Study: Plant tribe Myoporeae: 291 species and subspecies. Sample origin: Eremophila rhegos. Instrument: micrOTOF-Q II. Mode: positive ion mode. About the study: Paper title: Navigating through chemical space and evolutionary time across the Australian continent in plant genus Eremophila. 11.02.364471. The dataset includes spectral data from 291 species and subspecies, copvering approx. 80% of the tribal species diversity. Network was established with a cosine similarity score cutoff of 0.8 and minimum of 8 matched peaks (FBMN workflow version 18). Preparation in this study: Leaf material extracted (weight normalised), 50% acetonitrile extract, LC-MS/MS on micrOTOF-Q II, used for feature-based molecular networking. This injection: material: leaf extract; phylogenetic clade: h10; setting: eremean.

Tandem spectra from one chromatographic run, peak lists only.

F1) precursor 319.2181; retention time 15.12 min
135.0798:100 121.0649:53 136.0812:17 161.0962:12 122.0696:7 117.0692:6 175.1019:6 109.0990:5 162.1017:5 93.0684:5

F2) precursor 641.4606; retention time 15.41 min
275.2357:100 303.2306:69 257.2287:61 304.2342:22 276.2439:20 321.2410:17 258.2256:14 161.1297:12 322.2394:10 187.1453:9

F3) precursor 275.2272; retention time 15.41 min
81.0687:100 95.0859:84 105.0700:67 159.1180:51 147.1174:49 145.1006:47 119.0859:44 161.1341:39 93.0700:39 107.0871:35

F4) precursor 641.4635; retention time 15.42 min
275.2351:100 257.2255:85 303.2314:80 321.2422:27 276.2365:24 258.2292:19 304.2324:17 187.1426:16 99.0774:10 160.1190:7

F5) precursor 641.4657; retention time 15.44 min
257.2259:100 275.2358:97 303.2307:74 321.2422:31 258.2319:16 304.2363:15 276.2390:15 81.0678:12 285.2146:11 175.1501:10

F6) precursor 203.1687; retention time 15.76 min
93.0698:100 107.0850:85 109.1010:72 95.0853:70 121.1013:63 81.0697:52 69.0696:41 149.1318:36 79.0541:29 135.1173:28

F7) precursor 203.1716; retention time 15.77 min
107.0854:100 93.0701:96 95.0854:65 109.1010:62 121.0995:60 81.0699:47 69.0698:40 149.1320:33 79.0531:32 135.1166:31

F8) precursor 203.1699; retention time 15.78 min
93.0693:100 107.0852:99 95.0848:90 81.0688:80 121.1015:77 109.1011:65 69.0693:61 149.1319:54 67.0542:35 135.1154:35

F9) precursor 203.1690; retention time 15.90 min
105.0691:100 147.1188:69 81.0682:52 91.0536:48 95.0856:47 119.0874:45 67.0537:37 93.0707:35 133.1028:32 109.1005:32

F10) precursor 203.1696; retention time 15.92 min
105.0700:100 119.0855:57 147.1167:47 91.0546:37 95.0847:33 133.1016:30 81.0694:29 109.1003:24 93.0696:22 107.0847:20

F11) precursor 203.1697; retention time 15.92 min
105.0697:100 147.1166:56 119.0851:46 91.0540:42 133.1013:31 81.0692:30 93.0695:27 95.0851:27 107.0848:23 109.1010:21

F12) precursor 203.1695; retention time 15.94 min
105.0699:100 147.1169:53 119.0859:50 91.0540:41 133.1008:41 95.0850:27 81.0694:25 93.0705:20 67.0540:20 79.0539:19

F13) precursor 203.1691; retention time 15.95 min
105.0697:100 119.0853:56 147.1166:53 133.1010:36 91.0539:36 81.0694:26 95.0855:25 109.1014:18 107.0854:16 93.0702:15

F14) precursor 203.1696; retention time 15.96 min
105.0701:100 119.0850:52 147.1164:51 133.1013:37 91.0541:36 95.0854:28 81.0695:23 93.0696:21 109.1006:18 107.0849:17

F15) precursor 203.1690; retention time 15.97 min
105.0695:100 147.1164:52 119.0852:49 133.1010:39 91.0544:38 95.0851:27 81.0697:22 67.0535:18 161.1326:16 109.1011:16

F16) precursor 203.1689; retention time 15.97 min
105.0694:100 119.0852:54 147.1165:51 91.0541:41 133.1005:39 81.0694:28 95.0857:26 93.0697:18 107.0857:17 161.1320:17

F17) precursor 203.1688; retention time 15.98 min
105.0696:100 119.0857:60 147.1166:53 133.1008:39 91.0542:38 81.0699:26 95.0860:24 107.0845:22 93.0698:20 67.0547:19

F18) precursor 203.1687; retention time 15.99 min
105.0700:100 147.1160:58 119.0858:52 133.1004:47 91.0541:40 81.0694:29 95.0854:22 107.0848:22 93.0693:22 79.0536:19

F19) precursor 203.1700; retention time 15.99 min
105.0695:100 147.1168:51 119.0857:44 133.1010:38 91.0547:36 81.0694:26 95.0861:22 109.1006:22 67.0537:19 93.0699:17

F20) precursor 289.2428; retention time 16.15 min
95.0852:100 81.0702:92 107.0848:62 161.1326:61 93.0698:60 105.0705:57 109.0999:50 147.1170:49 133.1014:48 159.1175:46

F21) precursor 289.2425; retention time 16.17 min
81.0699:100 95.0854:80 147.1154:58 189.1635:52 109.1012:49 105.0704:45 145.1017:42 107.0863:41 161.1328:39 159.1178:38

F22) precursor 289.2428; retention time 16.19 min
81.0696:100 95.0857:92 105.0699:59 189.1633:50 147.1170:47 107.0848:46 161.1323:44 109.1016:40 93.0700:40 133.1016:39

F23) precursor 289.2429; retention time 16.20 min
81.0698:100 95.0858:88 105.0697:61 107.0854:52 189.1635:51 147.1165:50 159.1168:44 161.1320:43 93.0698:42 109.1012:40

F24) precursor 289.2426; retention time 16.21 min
81.0699:100 95.0858:82 105.0700:60 107.0859:49 147.1167:47 109.1015:46 189.1631:43 161.1321:41 119.0855:39 145.1016:36

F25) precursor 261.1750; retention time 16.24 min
201.1633:100 107.0856:90 145.1008:84 95.0851:72 81.0695:64 93.0696:48 105.0707:46 109.1000:46 119.0847:45 159.1174:41

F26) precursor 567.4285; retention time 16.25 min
289.2520:100 261.1840:45 290.2528:18 262.1897:8 307.2646:7 271.2687:6 243.1651:6 201.1640:5 159.1256:4 189.1656:4

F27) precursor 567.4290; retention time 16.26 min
289.2525:100 261.1852:43 290.2556:18 262.1906:9 307.2624:8 271.2352:8 201.1609:5 95.0861:4 163.1452:4 272.2433:4

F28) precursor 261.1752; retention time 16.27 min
201.1629:100 95.0859:87 105.0700:76 107.0854:67 145.1006:65 81.0693:57 119.0861:53 93.0705:45 159.1154:45 109.1008:36

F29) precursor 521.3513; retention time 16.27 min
261.1840:100 262.1900:14 201.1668:13 243.1733:13 95.0853:8 199.1441:7 107.0860:5 81.0686:4 147.1193:4 109.1051:4

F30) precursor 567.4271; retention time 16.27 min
289.2529:100 261.1842:40 290.2579:21 262.1870:14 271.2408:7 243.1795:5 307.2683:4 205.1383:4 161.1565:3 163.1490:3

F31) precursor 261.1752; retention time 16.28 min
201.1642:100 95.0853:76 105.0703:74 145.1011:67 81.0695:66 107.0856:62 93.0708:51 119.0854:51 159.1168:48 147.1161:38

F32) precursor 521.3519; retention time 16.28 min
261.1843:100 243.1736:20 262.1879:19 201.1610:15 95.0870:9 81.0698:5 205.1221:4 161.1281:4 105.0705:4 107.0846:4

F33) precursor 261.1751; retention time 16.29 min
201.1641:100 105.0699:72 145.1008:67 95.0857:63 81.0697:60 107.0858:55 93.0694:48 119.0857:40 159.1174:36 109.1010:33

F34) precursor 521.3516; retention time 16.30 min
261.1848:100 262.1892:22 243.1738:21 201.1632:13 95.0846:7 81.0678:5 244.1742:4 147.1181:4 199.1495:4 225.1670:4

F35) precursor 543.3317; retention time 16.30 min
283.1674:100 284.1687:24 301.1757:17 302.1809:4 283.2955:3 262.2291:3

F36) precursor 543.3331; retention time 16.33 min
283.1653:100 301.1754:16 284.1682:10 302.1816:6 492.9563:3

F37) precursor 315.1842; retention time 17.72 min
109.1006:100 207.0981:23 67.0526:19 107.0828:8 245.1118:8 110.1071:6 173.1395:5 161.0946:5 189.0874:5

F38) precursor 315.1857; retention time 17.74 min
109.1009:100 67.0532:15 207.1022:12 110.1034:10 81.0689:8 189.0892:5 231.1060:3 105.0676:3 173.0746:3 161.1037:2

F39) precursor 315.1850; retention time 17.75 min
109.1009:100 67.0539:20 207.0986:15 81.0689:14 110.1020:11 189.0964:6 208.0999:4 157.1055:3 231.0997:3 187.0797:3

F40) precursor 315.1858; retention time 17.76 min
109.1008:100 67.0554:11 207.1025:10 81.0722:9 110.1050:9 231.0979:9 189.0911:6 208.1047:4 190.0876:3 131.0817:2

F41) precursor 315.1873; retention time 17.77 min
109.1013:100 207.1000:20 67.0541:15 110.1028:9 231.1002:5 189.0852:5 315.1873:4 81.0682:4 185.0947:4 133.1012:4

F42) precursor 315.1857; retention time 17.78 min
109.1010:100 67.0529:23 207.1054:10 189.0924:8 110.1046:7 231.1009:5 69.0709:4 81.0712:4 147.0814:4 190.0934:3

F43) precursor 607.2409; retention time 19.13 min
607.2526:100 606.2271:6

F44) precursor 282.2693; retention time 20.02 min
69.0694:100 83.0850:88 97.1021:62 100.0758:39 81.0693:27 71.0836:23 97.0666:22 111.0796:22 107.0842:22 111.1165:21

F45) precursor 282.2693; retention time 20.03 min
83.0859:100 69.0694:60 97.1019:58 95.0858:33 100.0762:33 97.0650:32 81.0716:29 71.0843:28 109.1019:26 114.0907:26

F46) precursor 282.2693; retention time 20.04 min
69.0697:100 83.0850:87 97.1009:73 95.0847:40 81.0693:32 100.0760:31 121.1006:29 71.0854:29 97.0650:29 114.0938:27

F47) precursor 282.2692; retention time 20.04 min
69.0696:100 83.0848:84 97.1009:57 121.1003:31 81.0697:30 107.0850:30 71.0860:26 100.0761:26 114.0908:24 95.0848:23

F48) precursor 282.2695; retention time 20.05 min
69.0702:100 83.0850:87 97.1009:64 71.0852:29 121.1033:27 86.0583:25 95.0857:25 93.0714:25 97.0644:22 111.0802:22

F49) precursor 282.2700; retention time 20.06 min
69.0692:100 83.0859:69 97.1017:66 95.0863:54 81.0692:36 109.1010:26 85.0984:22 121.1046:21 86.0600:21 111.1171:20

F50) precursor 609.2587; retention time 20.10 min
591.2594:100 550.2548:66 577.2418:64 592.2899:59 95.0850:58

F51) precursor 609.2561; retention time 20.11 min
591.2620:100 233.1687:69 592.2598:62 531.2589:54 447.0153:47 577.2815:46

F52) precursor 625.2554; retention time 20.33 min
538.2484:100 566.2564:65 565.2416:62 607.2578:38

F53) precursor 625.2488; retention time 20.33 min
538.2731:100 566.2802:81 566.2263:78 269.2533:70 607.2632:69 492.1779:66

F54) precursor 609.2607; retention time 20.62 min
591.2584:100 592.2849:31 531.2341:26 592.2262:25 577.2489:25 559.2213:19

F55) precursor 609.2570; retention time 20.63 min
591.2510:100 592.2670:59 559.2374:34 531.2466:19

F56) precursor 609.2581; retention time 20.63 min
591.2603:100 592.2532:65 531.2389:25 269.1916:15 590.9460:15 549.2587:15 548.2319:14 592.1760:13

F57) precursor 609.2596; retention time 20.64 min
591.2618:100 592.2621:36 531.2462:19 559.2347:14

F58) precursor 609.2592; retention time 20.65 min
609.2679:100 591.2597:13 592.2633:6 559.2325:2 592.3592:2 593.2682:1 317.2203:1 425.8515:1 531.2396:1 560.2047:1

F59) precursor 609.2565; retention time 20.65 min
591.2546:100 592.2548:31 531.2276:14 593.2912:13 559.2380:9 560.2660:8 476.2076:7 549.2606:7 577.2351:7 570.3696:7

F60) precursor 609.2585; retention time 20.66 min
591.2620:100 592.2561:35 559.2136:13 549.3008:10 531.2415:10 550.2623:9 559.2988:9 560.9798:8 517.2542:7 577.2417:7

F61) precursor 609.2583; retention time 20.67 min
591.2643:100 592.2587:43 531.2417:16 559.2419:14 592.3471:12 593.2694:12 532.2585:11 549.2446:9 515.2545:9 550.2949:7

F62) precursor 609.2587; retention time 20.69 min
591.2600:100 592.2676:38 593.2629:13 559.2480:10 549.2775:9 303.2566:8 560.2384:7 531.2429:7 550.2213:7 459.2173:6

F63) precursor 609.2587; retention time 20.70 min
591.2567:100 592.2598:39 593.2562:17 559.2405:17 531.2064:11 531.2832:11 560.2365:8 487.2602:8 577.2199:7 550.2598:7

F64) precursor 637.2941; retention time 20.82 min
581.2408:100 582.2398:38 525.1933:20 583.2581:14 303.2274:13 299.1990:10 301.2102:10 351.2083:9 575.9482:8 337.0339:8

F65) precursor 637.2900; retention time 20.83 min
581.2379:100 582.2503:28 525.1821:12 301.2303:8 393.0768:7 526.1780:6 583.2768:5 299.2012:4 582.4670:4 351.1982:4

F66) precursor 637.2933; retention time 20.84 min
637.3018:100 581.2399:82 582.2583:25 303.2292:9 525.1874:9 393.0808:8 525.2649:8 583.2544:7 526.1736:7 302.2146:5

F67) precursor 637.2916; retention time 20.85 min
581.2397:100 582.2421:32 525.1763:9 583.2943:8 283.2028:7 301.2120:6 303.2341:6 393.1172:6 635.6301:5 185.1351:5

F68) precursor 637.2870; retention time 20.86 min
581.2480:100 582.2410:22 301.2121:12 525.1857:11 303.2340:8 583.2349:8 317.2078:7 583.3054:7 526.1743:5 304.2450:5

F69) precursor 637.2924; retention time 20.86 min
581.2429:100 582.2573:33 303.2343:16 525.1895:16 393.0755:12 301.2204:10 299.1946:9 526.2350:8 581.4756:7 317.2090:7

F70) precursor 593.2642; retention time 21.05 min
591.2601:100 303.2296:56 533.2308:48

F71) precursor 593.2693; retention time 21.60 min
593.2758:100 293.1747:20 303.2300:11 533.2597:11 229.1505:8 257.1614:6 175.1665:6 187.1390:5 197.1401:5

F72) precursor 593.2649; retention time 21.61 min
293.1739:100 303.2296:74 533.2457:58 257.1523:49 304.2253:38 215.1360:32 275.1683:28

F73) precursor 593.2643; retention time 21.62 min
533.2496:100 293.1788:86 534.2470:49 303.2350:45 257.1510:32 293.2935:26

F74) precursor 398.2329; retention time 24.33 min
203.1841:100

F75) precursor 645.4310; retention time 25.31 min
343.2216:100 344.2287:31

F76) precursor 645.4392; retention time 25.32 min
343.2202:100 325.2214:29 344.2221:17

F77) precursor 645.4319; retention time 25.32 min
343.2220:100 344.2294:28 344.2678:24 325.2144:15

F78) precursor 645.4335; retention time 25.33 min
343.2208:100 344.2225:37

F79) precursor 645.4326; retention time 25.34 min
343.2202:100 344.2189:33 303.2935:17

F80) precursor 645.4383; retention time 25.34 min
645.4446:100 343.2280:17 325.2206:6 344.2404:4

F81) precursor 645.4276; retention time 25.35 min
343.2180:100 325.2100:21 344.2267:20

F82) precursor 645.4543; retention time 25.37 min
645.4467:100 343.2298:15 325.2096:5 344.2249:5

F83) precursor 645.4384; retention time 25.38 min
645.4445:100 343.2221:25 167.0753:4

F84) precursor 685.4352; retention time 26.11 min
685.4330:100
